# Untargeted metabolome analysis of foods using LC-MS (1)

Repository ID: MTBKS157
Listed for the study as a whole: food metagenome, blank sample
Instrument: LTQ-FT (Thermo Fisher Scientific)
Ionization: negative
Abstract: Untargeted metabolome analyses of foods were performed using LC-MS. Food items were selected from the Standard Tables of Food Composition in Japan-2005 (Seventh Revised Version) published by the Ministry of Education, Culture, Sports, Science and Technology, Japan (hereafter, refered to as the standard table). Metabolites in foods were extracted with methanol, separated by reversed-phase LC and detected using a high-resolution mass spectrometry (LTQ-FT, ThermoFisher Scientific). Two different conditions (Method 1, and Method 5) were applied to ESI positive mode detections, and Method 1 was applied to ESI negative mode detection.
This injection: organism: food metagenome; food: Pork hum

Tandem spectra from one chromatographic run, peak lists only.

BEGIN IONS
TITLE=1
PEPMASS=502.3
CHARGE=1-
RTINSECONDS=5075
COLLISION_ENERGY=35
305.3 100
END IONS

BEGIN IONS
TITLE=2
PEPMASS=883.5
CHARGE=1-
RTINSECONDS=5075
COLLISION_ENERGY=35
329.3 100
465.3 40
627.3 38
330.4 17
553.3 13
721.4 13
571.3 12
804.6 12
628.4 10
572.3 9
255.5 7
466.3 7
391.4 7
703.6 6
832.4 5
825.5 5
297.1 4
722.5 4
554.4 3
833.3 3
645.6 3
293.3 3
END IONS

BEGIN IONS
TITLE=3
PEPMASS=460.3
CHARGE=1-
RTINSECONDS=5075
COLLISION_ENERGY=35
196.0 100
399.3 85
401.4 50
400.2 15
197.0 8
155.2 8
263.3 7
140.0 7
169.0 2
END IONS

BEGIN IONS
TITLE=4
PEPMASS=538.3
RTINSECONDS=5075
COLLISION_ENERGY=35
478.4 100
502.0 10
500.0 4
END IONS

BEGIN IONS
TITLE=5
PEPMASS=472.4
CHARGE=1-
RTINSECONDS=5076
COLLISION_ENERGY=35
391.1 100
241.0 43
255.3 35
434.4 34
393.3 32
283.5 30
436.3 28
354.0 19
392.0 18
457.2 16
345.2 12
196.1 12
454.1 10
247.1 10
299.2 10
344.1 10
409.4 10
297.2 10
451.1 8
163.9 8
256.3 8
373.2 8
END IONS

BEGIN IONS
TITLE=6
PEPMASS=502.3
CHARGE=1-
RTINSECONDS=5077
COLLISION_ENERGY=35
305.3 100
END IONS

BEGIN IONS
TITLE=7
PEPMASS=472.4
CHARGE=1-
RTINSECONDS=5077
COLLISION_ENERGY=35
436.4 100
434.1 82
255.3 81
393.4 75
391.3 72
283.4 56
241.2 43
345.4 24
392.3 24
429.0 21
432.7 20
251.1 20
222.9 19
457.3 19
454.3 18
437.2 16
297.2 14
295.4 14
153.0 12
458.3 11
389.3 11
443.3 9
END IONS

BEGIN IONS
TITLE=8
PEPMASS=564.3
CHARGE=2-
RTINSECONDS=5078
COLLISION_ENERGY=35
504.3 100
528.2 5
279.3 4
END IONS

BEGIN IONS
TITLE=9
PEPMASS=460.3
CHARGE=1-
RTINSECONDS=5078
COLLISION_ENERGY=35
196.0 100
399.3 69
401.3 45
400.3 16
197.1 7
140.0 5
263.2 4
417.4 4
155.1 4
END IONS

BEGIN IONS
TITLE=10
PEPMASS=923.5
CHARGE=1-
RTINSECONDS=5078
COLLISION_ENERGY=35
465.3 100
865.6 39
627.3 26
466.4 22
628.4 19
330.4 18
329.4 17
611.5 13
593.7 13
431.2 10
761.5 10
866.6 7
295.1 6
792.2 5
283.5 5
432.4 4
612.3 4
305.5 4
646.8 4
645.3 3
741.7 3
277.3 3
END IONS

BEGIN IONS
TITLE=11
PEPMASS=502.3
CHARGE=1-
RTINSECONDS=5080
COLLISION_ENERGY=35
305.3 100
END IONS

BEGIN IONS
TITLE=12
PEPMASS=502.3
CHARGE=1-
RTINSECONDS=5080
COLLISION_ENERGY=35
305.3 100
306.3 42
END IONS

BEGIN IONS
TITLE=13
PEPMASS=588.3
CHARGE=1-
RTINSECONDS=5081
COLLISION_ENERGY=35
528.3 100
303.3 3
END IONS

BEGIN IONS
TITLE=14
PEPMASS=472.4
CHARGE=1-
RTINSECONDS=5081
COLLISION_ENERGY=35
393.3 100
241.1 44
255.4 35
391.3 30
345.2 23
394.3 21
435.3 12
437.2 12
455.3 9
392.4 9
256.3 8
223.1 6
264.2 6
429.1 6
411.6 6
284.3 5
316.2 5
413.3 5
436.3 5
354.9 5
397.4 5
344.1 4
END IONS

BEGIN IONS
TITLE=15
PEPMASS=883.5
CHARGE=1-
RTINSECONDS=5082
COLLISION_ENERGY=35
329.3 100
465.3 36
627.4 33
571.3 18
553.4 14
832.6 14
721.6 10
391.4 10
645.4 9
293.2 6
833.7 5
255.3 5
297.1 5
626.8 4
823.6 4
327.3 4
725.2 3
259.0 3
830.7 2
711.4 2
463.1 2
END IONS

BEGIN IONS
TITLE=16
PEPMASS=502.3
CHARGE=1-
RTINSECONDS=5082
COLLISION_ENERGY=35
305.3 100
306.3 33
END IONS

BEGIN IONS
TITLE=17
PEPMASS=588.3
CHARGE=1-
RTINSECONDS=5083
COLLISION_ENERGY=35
528.3 100
END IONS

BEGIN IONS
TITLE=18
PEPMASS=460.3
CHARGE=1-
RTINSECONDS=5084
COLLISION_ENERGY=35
401.3 100
426.1 5
402.4 4
419.4 3
END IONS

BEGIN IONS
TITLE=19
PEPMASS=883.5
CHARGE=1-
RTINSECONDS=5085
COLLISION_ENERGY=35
329.3 100
627.4 32
465.3 30
832.4 21
571.4 20
553.3 17
721.6 15
391.3 13
833.6 11
255.3 8
703.7 7
830.7 4
328.2 4
645.4 4
311.2 4
327.4 3
721.0 3
760.5 2
END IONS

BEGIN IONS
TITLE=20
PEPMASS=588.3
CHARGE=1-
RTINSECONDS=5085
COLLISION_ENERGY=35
528.3 100
303.3 3
END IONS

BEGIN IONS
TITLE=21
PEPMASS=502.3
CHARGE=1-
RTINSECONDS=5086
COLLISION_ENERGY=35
305.3 100
306.4 86
468.3 4
214.1 3
261.3 2
END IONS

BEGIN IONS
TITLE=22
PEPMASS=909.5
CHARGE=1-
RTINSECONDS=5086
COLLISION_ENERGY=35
329.4 100
850.5 45
465.3 42
627.4 31
597.4 26
579.5 22
281.4 22
849.6 18
747.5 16
417.4 9
311.5 4
801.3 4
483.3 4
809.4 4
615.4 3
315.1 3
757.0 3
464.3 3
645.5 3
832.6 3
327.5 3
609.3 2
END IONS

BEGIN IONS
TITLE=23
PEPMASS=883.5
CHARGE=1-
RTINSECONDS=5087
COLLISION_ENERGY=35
329.3 100
465.3 38
627.3 30
571.4 20
553.4 16
721.6 14
832.4 12
391.1 10
328.4 7
255.4 6
703.5 4
823.6 3
315.1 2
833.6 2
327.3 2
END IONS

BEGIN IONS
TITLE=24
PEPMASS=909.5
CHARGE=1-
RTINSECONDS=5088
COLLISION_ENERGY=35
329.3 100
627.3 49
850.5 41
465.3 38
849.6 27
597.4 17
579.4 15
747.7 12
417.4 12
281.4 11
645.6 6
726.3 5
848.6 4
867.1 3
755.8 3
838.3 3
463.8 3
283.5 3
600.7 3
841.2 3
596.5 2
829.0 2
END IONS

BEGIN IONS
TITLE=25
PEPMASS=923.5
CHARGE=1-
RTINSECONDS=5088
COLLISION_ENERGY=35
465.3 100
627.4 46
329.4 45
611.4 12
593.4 10
761.4 8
295.3 7
645.4 7
431.2 6
330.4 5
877.1 4
864.4 4
769.3 4
841.2 3
466.2 3
760.4 3
847.7 2
315.4 2
END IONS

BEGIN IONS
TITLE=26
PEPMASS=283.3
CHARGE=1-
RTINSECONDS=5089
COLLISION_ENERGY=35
265.3 100
239.2 47
268.0 19
247.0 15
267.1 13
221.1 13
240.1 11
245.9 10
263.5 7
183.2 7
248.0 6
237.2 6
244.8 5
112.9 5
269.1 5
219.4 4
135.0 4
199.4 4
210.8 3
144.7 3
241.1 3
227.5 3
END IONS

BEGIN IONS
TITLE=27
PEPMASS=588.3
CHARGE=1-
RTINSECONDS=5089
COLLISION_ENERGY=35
528.3 100
529.4 47
END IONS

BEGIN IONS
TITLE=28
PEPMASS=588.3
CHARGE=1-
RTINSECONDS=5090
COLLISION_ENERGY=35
528.3 100
529.4 46
END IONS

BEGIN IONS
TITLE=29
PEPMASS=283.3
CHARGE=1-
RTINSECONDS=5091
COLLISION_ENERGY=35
265.2 100
239.2 45
247.9 15
247.2 14
267.2 12
246.1 9
93.0 7
268.0 7
254.7 7
211.5 6
227.4 4
213.2 4
233.2 4
220.6 4
253.0 4
255.3 4
221.4 4
225.3 3
219.6 3
201.9 3
237.1 2
240.0 2
END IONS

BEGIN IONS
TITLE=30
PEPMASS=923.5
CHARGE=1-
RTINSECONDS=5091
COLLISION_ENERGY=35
465.3 100
329.3 70
627.4 66
593.4 27
645.3 22
761.6 18
431.2 15
611.4 12
629.6 6
628.5 6
295.2 5
841.8 5
780.5 4
863.3 4
869.5 3
575.4 3
823.0 3
864.5 3
765.8 2
END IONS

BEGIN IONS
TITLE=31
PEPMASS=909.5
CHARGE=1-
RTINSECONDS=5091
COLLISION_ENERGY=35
329.4 100
850.5 62
627.4 49
465.4 43
849.6 27
891.2 20
417.2 20
597.2 17
579.3 14
747.3 13
729.6 10
281.5 9
838.5 7
894.1 5
708.6 4
595.4 4
757.6 3
292.2 3
728.7 3
809.8 3
681.5 3
813.2 3
END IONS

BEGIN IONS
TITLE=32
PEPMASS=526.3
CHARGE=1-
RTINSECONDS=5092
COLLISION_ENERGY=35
329.4 100
285.3 32
466.3 24
196.0 3
231.2 3
214.0 2
END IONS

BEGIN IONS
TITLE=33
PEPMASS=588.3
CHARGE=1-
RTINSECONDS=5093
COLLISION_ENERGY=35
528.4 100
529.5 32
END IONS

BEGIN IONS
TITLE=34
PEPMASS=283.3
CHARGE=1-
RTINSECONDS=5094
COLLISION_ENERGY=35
265.2 100
239.2 51
221.2 23
268.1 21
246.9 18
211.2 14
205.5 6
267.2 6
225.4 6
219.1 5
163.2 5
223.0 5
237.2 4
245.8 4
255.2 4
240.4 4
203.3 4
93.0 4
167.1 4
125.1 3
241.3 3
233.1 3
END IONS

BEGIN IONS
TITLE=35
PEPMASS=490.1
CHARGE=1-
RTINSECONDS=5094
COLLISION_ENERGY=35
454.2 100
452.1 3
END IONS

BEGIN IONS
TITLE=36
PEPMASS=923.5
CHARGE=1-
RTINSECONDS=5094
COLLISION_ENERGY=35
465.4 100
329.4 72
627.3 46
611.3 22
761.6 19
645.4 15
295.2 13
593.4 10
628.0 8
863.6 6
431.2 5
591.7 4
299.4 4
823.5 4
765.4 3
382.3 2
448.5 2
612.3 2
819.5 2
END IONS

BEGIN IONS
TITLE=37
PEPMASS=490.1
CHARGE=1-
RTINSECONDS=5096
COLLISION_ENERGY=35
454.2 100
END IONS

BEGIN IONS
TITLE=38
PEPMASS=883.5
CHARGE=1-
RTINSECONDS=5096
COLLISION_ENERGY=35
329.3 100
627.4 32
465.2 29
330.4 20
553.4 16
721.5 11
628.4 11
571.5 10
391.3 8
703.5 8
554.4 7
825.3 7
255.3 7
804.5 7
722.5 6
466.3 6
645.3 4
832.7 4
315.2 3
572.5 3
834.8 3
726.7 2
END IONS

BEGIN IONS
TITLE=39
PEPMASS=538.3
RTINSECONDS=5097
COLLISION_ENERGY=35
478.4 100
502.1 14
500.1 8
446.3 3
519.4 2
END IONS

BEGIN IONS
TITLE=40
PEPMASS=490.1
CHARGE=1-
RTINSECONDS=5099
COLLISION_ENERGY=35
454.2 100
452.3 3
END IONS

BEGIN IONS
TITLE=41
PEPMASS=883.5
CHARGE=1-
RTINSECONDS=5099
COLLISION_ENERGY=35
329.3 100
465.4 48
627.4 26
330.3 17
553.5 14
628.5 13
571.4 11
721.6 11
466.4 9
825.7 9
255.2 8
391.1 8
804.6 7
703.5 6
824.6 4
833.7 3
572.4 3
645.7 3
315.1 3
392.4 3
626.8 3
832.4 3
END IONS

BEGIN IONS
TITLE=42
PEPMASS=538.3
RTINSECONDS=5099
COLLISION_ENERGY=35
478.4 100
502.1 16
500.2 7
446.3 2
END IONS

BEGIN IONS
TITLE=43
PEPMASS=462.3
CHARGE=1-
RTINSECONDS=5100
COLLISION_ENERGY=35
401.3 100
426.2 32
402.4 12
447.5 10
442.8 7
196.1 6
424.1 5
391.8 4
315.0 4
400.5 4
444.8 3
399.7 3
373.3 3
421.1 3
448.3 2
362.3 2
359.2 2
END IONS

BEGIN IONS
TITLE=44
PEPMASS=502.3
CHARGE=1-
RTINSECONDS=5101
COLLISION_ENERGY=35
305.3 100
END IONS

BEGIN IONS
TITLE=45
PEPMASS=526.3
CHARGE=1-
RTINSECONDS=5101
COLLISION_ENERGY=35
329.3 100
285.3 34
330.4 26
286.4 9
466.5 3
214.2 3
196.1 3
231.2 3
END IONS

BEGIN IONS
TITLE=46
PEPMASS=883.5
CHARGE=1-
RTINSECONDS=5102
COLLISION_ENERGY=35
329.3 100
465.4 44
627.4 35
571.4 20
330.3 20
553.4 20
804.7 12
391.3 12
628.4 11
721.5 11
722.5 10
825.2 9
466.4 9
572.4 8
255.3 7
554.5 7
832.4 5
392.4 4
645.4 3
409.5 3
297.2 2
497.3 2
END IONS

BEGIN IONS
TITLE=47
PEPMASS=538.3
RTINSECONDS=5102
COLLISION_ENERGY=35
478.4 100
502.1 23
500.1 13
446.3 3
519.7 2
END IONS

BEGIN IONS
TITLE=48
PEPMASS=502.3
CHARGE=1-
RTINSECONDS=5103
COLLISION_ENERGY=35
305.3 100
END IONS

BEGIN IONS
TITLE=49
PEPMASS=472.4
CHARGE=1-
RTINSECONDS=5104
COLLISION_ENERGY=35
436.3 100
434.3 69
435.6 49
391.4 43
393.3 35
255.4 23
392.3 19
454.3 19
283.3 18
426.4 11
256.4 11
223.2 10
241.0 9
220.0 8
329.0 7
437.2 7
377.3 6
433.1 6
458.4 6
396.4 5
242.2 5
331.2 4
END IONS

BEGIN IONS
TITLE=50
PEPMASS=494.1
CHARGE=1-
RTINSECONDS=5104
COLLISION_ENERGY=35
456.2 100
458.3 76
457.2 30
455.3 19
END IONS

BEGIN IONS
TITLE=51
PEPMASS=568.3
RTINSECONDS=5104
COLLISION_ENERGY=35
481.3 100
532.3 12
531.6 5
508.5 5
478.4 3
530.3 2
END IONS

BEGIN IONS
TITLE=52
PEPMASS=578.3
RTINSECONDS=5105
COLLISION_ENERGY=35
528.3 100
482.1 5
502.5 4
542.3 4
END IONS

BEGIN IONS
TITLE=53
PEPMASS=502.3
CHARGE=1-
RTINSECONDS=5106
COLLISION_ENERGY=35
305.3 100
END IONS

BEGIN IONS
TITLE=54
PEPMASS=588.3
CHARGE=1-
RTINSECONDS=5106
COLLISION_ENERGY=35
528.3 100
303.4 2
END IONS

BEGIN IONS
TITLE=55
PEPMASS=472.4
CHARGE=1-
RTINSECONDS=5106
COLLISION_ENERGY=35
436.2 100
434.4 71
391.3 66
283.3 51
393.4 48
255.4 36
454.1 28
241.0 27
457.2 21
222.8 19
243.4 15
435.6 13
437.3 13
217.9 12
432.9 9
428.2 9
426.0 8
143.7 7
458.4 7
299.4 6
373.2 5
392.1 5
END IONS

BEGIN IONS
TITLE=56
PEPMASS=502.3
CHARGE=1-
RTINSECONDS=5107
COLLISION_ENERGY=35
305.3 100
306.3 79
END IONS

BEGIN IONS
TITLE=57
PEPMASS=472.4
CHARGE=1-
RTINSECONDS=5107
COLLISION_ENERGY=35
393.3 100
255.3 50
241.0 34
391.3 21
392.5 17
394.3 15
436.4 12
437.3 12
256.2 12
435.4 8
429.2 7
283.5 6
455.2 5
196.3 5
223.0 5
444.2 5
458.3 5
345.3 4
375.7 4
295.3 3
438.1 3
457.5 3
END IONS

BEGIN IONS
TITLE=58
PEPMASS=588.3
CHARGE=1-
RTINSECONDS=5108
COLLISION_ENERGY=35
528.3 100
END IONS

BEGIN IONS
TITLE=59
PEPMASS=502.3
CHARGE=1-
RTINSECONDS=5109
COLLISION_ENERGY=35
305.3 100
306.3 36
END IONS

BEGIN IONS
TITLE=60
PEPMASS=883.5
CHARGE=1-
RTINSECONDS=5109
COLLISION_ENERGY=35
329.3 100
465.3 38
627.4 30
553.4 20
571.5 20
391.3 15
721.6 12
703.7 9
832.5 8
328.4 7
255.3 5
626.5 5
645.5 4
327.2 4
720.8 4
483.4 3
823.6 3
725.5 3
297.3 2
833.6 2
455.5 2
END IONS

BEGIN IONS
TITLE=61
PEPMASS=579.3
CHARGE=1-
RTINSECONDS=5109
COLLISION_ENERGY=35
341.2 100
528.3 93
529.5 42
323.1 33
255.3 22
297.2 7
269.4 4
543.2 3
519.5 2
END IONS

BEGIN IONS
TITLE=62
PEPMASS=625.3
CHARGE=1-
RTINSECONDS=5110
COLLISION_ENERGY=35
462.4 100
579.4 66
463.4 31
534.5 3
607.4 2
504.4 2
END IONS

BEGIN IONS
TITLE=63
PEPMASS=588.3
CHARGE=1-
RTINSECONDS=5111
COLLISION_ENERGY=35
528.3 100
END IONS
